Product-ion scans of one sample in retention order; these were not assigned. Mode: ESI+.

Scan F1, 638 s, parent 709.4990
strong (>30%): 707.1541 706.8186 706.4841 706.1502
medium (5-30%): 707.4907 641.5112 365.1351
weak (<5%): 707.8235 642.5157

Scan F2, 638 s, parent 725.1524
strong (>30%): 725.1547 706.4834 706.1520
medium (5-30%): 723.4981 723.4017 723.1680 721.7380 721.4984 707.1440 706.8176 686.4356 685.4273 679.4453 661.2779 641.5065 575.3882 561.3657 496.8589 481.3116 356.6758 283.2648 273.2431 233.1721 200.1249 87.0441 81.0313

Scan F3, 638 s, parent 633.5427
strong (>30%): 633.5483 631.4003
medium (5-30%): 631.4471 631.3087 585.3895 489.8531 339.2870 323.2516 283.2751 256.1243 125.1004 101.0701
weak (<5%): 630.6761 630.4455 595.3632 503.2446 493.3374 488.3286 429.2771 367.1401 365.1310 359.2615 348.1777 339.7142 338.1097 336.2107 326.2606 301.2110 284.2672 250.1947 99.0796 87.0414

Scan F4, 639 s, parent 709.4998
strong (>30%): 707.1536 706.8190 706.4855 706.1506
medium (5-30%): 707.4896 642.5167 641.5112
weak (<5%): 707.8221 365.1360

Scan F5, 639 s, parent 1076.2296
strong (>30%): 1076.2321
medium (5-30%): 1074.2615 1073.7550 1073.2504 1052.7308 1048.7202 1048.2432 1047.7350
weak (<5%): 1074.4701 1074.0193 1073.6743 1072.6967 1053.7192 1053.2202 1035.0839 997.3788 989.4040 959.7535 909.6085 805.5372 738.5503 706.8245 641.5196 603.4089 591.3828 575.3873 560.3395 544.5665 423.2591 314.2011 275.9523 234.1867 233.1762 200.1193 87.0488

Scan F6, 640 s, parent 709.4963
strong (>30%): 707.1538 706.8187 706.4841 706.1495
medium (5-30%): 707.4879 642.5135 641.5109 365.1354
weak (<5%): 707.8218

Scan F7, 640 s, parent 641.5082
strong (>30%): 641.5082 337.1000 325.1978
medium (5-30%): 639.5629 639.5070 639.4329 638.6198 637.9272 616.9005 605.0641 599.6591 571.5715 561.0486 503.4598 502.9621 389.2571 386.0036 361.2708 359.1976 340.2456 339.1250 338.1048 333.2021 311.2949 300.1985 283.2671 249.1188 203.1280 202.8984 125.0216 115.0723 99.0830 87.0459

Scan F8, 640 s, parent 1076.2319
strong (>30%): 1076.2249
medium (5-30%): 1074.2570 1073.7454 1073.2451 1048.2330 1047.7172
weak (<5%): 1074.6823 1073.1602 1072.2272 1060.8224 1054.7201 1053.2102 1052.7308 1052.6698 1052.5222 1049.2321 997.6445 935.6158 909.6017 826.9399 776.1250 772.2980 747.8417 747.5018 575.3888 545.3741 475.3004 451.7789 451.2784 417.2498 387.2361 341.1881 292.2274 229.1339 176.1458 87.0444

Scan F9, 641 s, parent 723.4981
strong (>30%): 723.4980 721.4946 720.4889 706.4796 706.1567 686.4441 685.4353 117.0909 87.0433
medium (5-30%): 721.8392 721.1343 720.6311 720.4443 286.1872 283.2635 215.1520 186.1236 175.1358 99.0793 81.0313

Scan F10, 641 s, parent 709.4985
strong (>30%): 707.1553 706.8198 706.4845 706.1497
medium (5-30%): 707.4879 641.5112 365.1349
weak (<5%): 707.8231

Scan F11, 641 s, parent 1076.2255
strong (>30%): 1076.2261
medium (5-30%): 1074.2643 1073.7565 1073.2533 1053.7175 1048.2191 1047.7253 87.0439
weak (<5%): 1074.6278 1074.1823 1074.0115 1073.6537 1073.6060 1073.1631 1072.9270 1072.7081 1071.8300 1053.7715 1053.2283 1052.7157 1048.7279 1024.2131 988.6524 887.3053 823.5339 787.7430 786.6036 740.8666 706.1547 705.1708 595.9444 258.1675 203.1276 171.0949 88.0508

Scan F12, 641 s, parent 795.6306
strong (>30%): 795.6306 793.4894
medium (5-30%): 792.0359 737.4969 706.4831 699.9782 621.4118 563.3802 467.3082 447.2996 409.2754 325.2238 309.2805
weak (<5%): 791.5099 670.4471 584.3934 583.8779 583.3942 554.3639 496.3320 487.3254 438.2841 409.7605 390.2710 389.2622 362.2734 331.9048 310.2778 248.1662 228.8189 175.1334 117.0933 101.0961

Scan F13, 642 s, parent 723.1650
strong (>30%): 723.1687 721.5128 686.4366 685.4396 467.3067 283.2638 203.1299 87.0439
medium (5-30%): 720.6348 706.4774 706.1563 503.3252 496.3320 341.1893 337.1021 324.8875 305.8724 247.8320 229.1385 200.1259 117.0903

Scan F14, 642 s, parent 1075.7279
strong (>30%): 1075.7262
medium (5-30%): 1073.7496 1073.2521 1048.2274 1047.7230 87.0425
weak (<5%): 1072.2784 1071.7692 1071.7079 1071.5533 1063.6877 1054.5909 1054.2498 1053.2255 1048.7416 1024.1964 1024.1486 1000.2607 967.6572 918.9918 918.0287 822.5624 795.5455 706.4875 619.4043 533.3224 261.1744 219.0213 203.1263 200.1190 186.1235 185.1184 115.0719

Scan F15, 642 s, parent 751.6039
strong (>30%): 751.6073
medium (5-30%): 749.8484 749.4949 748.5068 726.1554 725.8254 725.4922 706.8145 706.1523
weak (<5%): 749.6222 748.2898 748.1730 747.7806 747.4955 742.5107 734.9946 725.1619 725.0940 706.5002 705.4579 688.3054 670.9899 563.3767 534.3702 513.3647 331.2159 313.1995 251.1471 81.0295

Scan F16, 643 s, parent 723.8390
strong (>30%): 723.8355 706.4834 706.1509 685.4326 87.0436
medium (5-30%): 721.5073 720.6378 720.4731 686.4485 563.3771 496.3301 467.3080 447.3063 389.2593 305.8721 283.2591 261.1674 255.1545 247.1611 81.0308

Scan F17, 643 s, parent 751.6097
strong (>30%): 751.6087
medium (5-30%): 749.9946 749.8340 749.5067 749.0098 748.8578 748.4999 748.1865 726.1711 725.8290 725.4940 725.1460 706.4861 706.1433
weak (<5%): 750.0386 749.5929 748.6779 748.6454 747.8353 719.4635 709.1627 700.4417 677.6017 677.1659 561.8624 416.2570 402.2389 377.2432 371.2491 336.9816 329.8792 279.7079 118.0951 108.0844 101.0711 99.0794

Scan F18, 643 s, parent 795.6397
strong (>30%): 795.6351 793.4918
medium (5-30%): 793.6690 793.2028 792.5307 792.1704 792.0721 787.2617 747.4863 737.5139 612.4141 525.3414 496.8225 496.3378 467.3006 409.2692 389.2554 387.2394 380.2463 302.2122 267.8449 267.1780 247.8367 186.1211 157.1267 131.0360 117.0934
weak (<5%): 792.0314 622.4210 612.9168 554.9014 526.3595 505.3307 383.2629 313.1897 287.1817

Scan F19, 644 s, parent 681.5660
strong (>30%): 681.5627 365.1370 337.1049
medium (5-30%): 678.4010 663.4481 366.1395 338.1059

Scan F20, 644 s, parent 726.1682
strong (>30%): 726.1691
medium (5-30%): 724.5069 724.1758 723.8505 723.5013 723.1678 706.8238 706.4808 706.1520 686.4350 685.4399 621.4285 563.3796 409.2761 325.2170 215.1477 87.0436
weak (<5%): 718.5156 707.1527 679.4629 525.3600 467.3073 380.7462 287.1933 203.1299

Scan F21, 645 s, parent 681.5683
strong (>30%): 681.5653 365.1363 337.1041
medium (5-30%): 678.4119 663.4519 366.1380 338.1066

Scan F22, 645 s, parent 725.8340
strong (>30%): 725.8339
medium (5-30%): 724.1783 723.8351 723.5032 723.1714 685.4398
weak (<5%): 724.0117 706.4894 706.1531 686.4307 679.4626 525.3561 505.3367 467.8083 447.2968 438.2929 409.2704 325.2224 305.8751 302.2116 255.1578 215.1486 175.1340 117.0919 87.0444 81.0306

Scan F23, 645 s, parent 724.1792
strong (>30%): 724.1790 722.5158 706.4907 706.1477 686.4448 685.4397 679.4601 622.4230 621.4131 496.3308 467.3130 447.2979 438.2888 389.2504 283.2613 233.1709 200.1185 175.1318 117.0910 99.0785 87.0448

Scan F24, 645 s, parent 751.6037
strong (>30%): 751.6071
medium (5-30%): 749.8253 749.5054 726.1666 725.8371 725.4916
weak (<5%): 749.0198 748.8582 748.5450 748.5049 748.1694 725.1747 724.8196 724.7411 720.4945 720.0210 706.4580 671.5577 608.4855 417.2464 380.2577 365.1356 352.2373 310.2849 251.1525 244.1642 87.0451

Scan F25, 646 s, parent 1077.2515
strong (>30%): 1077.2498 1075.7307
medium (5-30%): 1075.2740 1074.7670 1074.2627 1073.7643 1073.2579 1048.2323 1047.7316 87.0443
weak (<5%): 1054.2134 1053.2192 99.0811

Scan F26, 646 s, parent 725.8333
strong (>30%): 725.8341
medium (5-30%): 724.1841 723.8463 723.4995
weak (<5%): 723.1621 722.5198 718.5103 706.4869 706.1608 686.4395 685.4332 621.4311 505.3414 496.3252 447.2952 409.2684 389.2581 325.2160 305.8718 287.1978 286.8661 233.1725 186.1252 175.1339 117.0917 115.0741 99.0800 87.0442 81.0309

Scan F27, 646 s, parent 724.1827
strong (>30%): 724.1730 721.4882 686.4359 685.4326 679.4618 505.3374 447.3024 438.2874 325.2216 175.1354 117.0904 87.0444 81.0310
medium (5-30%): 621.4225 563.3821 496.8300 496.3288 467.3083 409.7745 389.2549 305.8683 247.8283 233.1737 215.1444 157.1233

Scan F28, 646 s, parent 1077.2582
strong (>30%): 1077.2534 1075.7323
medium (5-30%): 1075.2845 1074.7808 1074.2646 1073.7576 117.0907
weak (<5%): 1075.6135 1073.2731 1053.7389 1048.2142 679.4675 233.1725 200.1221 87.0453

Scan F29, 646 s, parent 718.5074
strong (>30%): 716.1568 715.8154 715.4778 679.4714 283.2645 247.8321 117.0924 87.0431
medium (5-30%): 716.4655 564.3769 563.3754 554.8822 525.3529 524.3303 505.3389 496.8200 467.8127 467.3102 447.2985 438.2994 429.2863 409.2754 408.2581 389.2571 383.2688 337.1092 302.2090 286.8643 267.1806 233.1734 206.1410 186.1210 157.1185 108.0859 101.0941 81.0318

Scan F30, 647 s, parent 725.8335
strong (>30%): 725.8319
medium (5-30%): 724.1824 723.8452
weak (<5%): 723.4952 723.1680 718.5135 686.4443 685.4368 680.4601 679.4618 563.3754 505.3312 496.8336 496.3285 447.2950 438.7979 438.2873 389.2546 380.2510 325.8924 325.2206 305.8807 247.8280 233.1753 175.1334 117.0926 101.0941 99.0813 87.0443 81.0306

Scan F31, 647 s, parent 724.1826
strong (>30%): 724.1765 721.5045 685.4343 679.4580 117.0892 87.0432 81.0309
medium (5-30%): 718.1816 621.4176 563.3837 467.3015 447.2943 438.2895 409.2709 389.2517 383.2634 380.2501 283.2647 273.1802 215.1464 175.1337 99.0811

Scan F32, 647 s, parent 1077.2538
strong (>30%): 1077.2557 1075.7277
medium (5-30%): 1075.2769 1074.7805 1074.2720 1073.7534 1073.2548
weak (<5%): 1075.6204 1075.0653 1074.9406 1073.8284 1070.7516 1054.2118 1053.7230 1053.1990 1027.7262 911.6234 796.5449 795.5496 738.5048 737.4949 725.8429 712.5117 621.4183 563.3925 505.3460 447.2863 229.1398 215.1535 200.8612 158.9632 117.0907 87.0461

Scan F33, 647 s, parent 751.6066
strong (>30%): 751.6085
medium (5-30%): 749.4907 748.4926 726.8364 726.5001 726.1721 725.8327 725.5023 725.1642
weak (<5%): 749.8401 749.6169 749.5288 749.1537 748.8362 748.5717 748.1786 747.6591 735.5255 731.7223 726.9889 706.1462 705.0651 554.8932 485.3310 468.3186 345.2430 337.0935 310.2827 247.8287 117.0928

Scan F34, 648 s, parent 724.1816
strong (>30%): 724.1807 685.4337 117.0904
medium (5-30%): 721.5187 718.8347 718.5107 686.4483 679.4566 563.3810 554.3672 496.3253 467.3092 447.2964 438.8042 438.2890 389.2539 325.2204 313.1977 306.2041 302.2049 273.1847 233.1760 186.1254 175.1303 101.0956 99.0805 87.0440 81.0310

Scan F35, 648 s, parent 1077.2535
strong (>30%): 1077.2528
medium (5-30%): 1075.7290 1075.2634 1074.7710 1074.2827
weak (<5%): 1075.6320 1075.0962 1074.6812 1073.7485 1073.2521 1053.7357 1052.7216 1048.2363 1047.7203 1027.7014 969.6455 913.6328 912.6324 911.6333 854.5964 853.5770 795.5305 740.5138 737.5118 680.4663 679.4517 621.4056 563.3848 505.3389 389.2546 175.1318 99.0804 87.0433 81.0717 81.0307

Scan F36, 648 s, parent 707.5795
strong (>30%): 707.5801 365.1350
medium (5-30%): 706.0006 705.7966 705.5623 705.5240 705.4698 705.1819 704.9722 704.8328 704.4853 641.5051 496.3357 438.2908 380.2541 367.1433 366.1385 337.1076 313.2025 226.9496 117.0915
weak (<5%): 699.4814 661.4587 634.7935 621.4088 506.3218 215.1489 81.0311

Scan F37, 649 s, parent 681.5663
strong (>30%): 681.5674 365.1353 337.1051
medium (5-30%): 678.4265 366.1391 338.1045

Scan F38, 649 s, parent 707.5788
strong (>30%): 707.5799 365.1368
medium (5-30%): 705.7998 705.4679 704.9741 704.5151 366.1407 365.0852 81.0299
weak (<5%): 325.2067 99.0800

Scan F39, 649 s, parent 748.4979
strong (>30%): 726.5007 726.1716 725.8348 725.4995 309.2805
medium (5-30%): 746.7648 746.6354 746.3732 745.5977 745.5549 745.1703 744.8293 744.5054 727.4998 727.1728 726.8380 725.1548 724.8212 690.8423 689.5329 683.4951 683.2979 677.6256 677.5779 676.5815 655.7412 534.3609 429.2867 403.2576 397.7411 337.1078 309.3204 117.0848

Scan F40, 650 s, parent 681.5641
strong (>30%): 681.5621 365.1339 337.1046
medium (5-30%): 678.4116 366.1366 338.1068

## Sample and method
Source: Homo sapiens
MS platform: maXis
Material: feces
Data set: Danone fermentation study
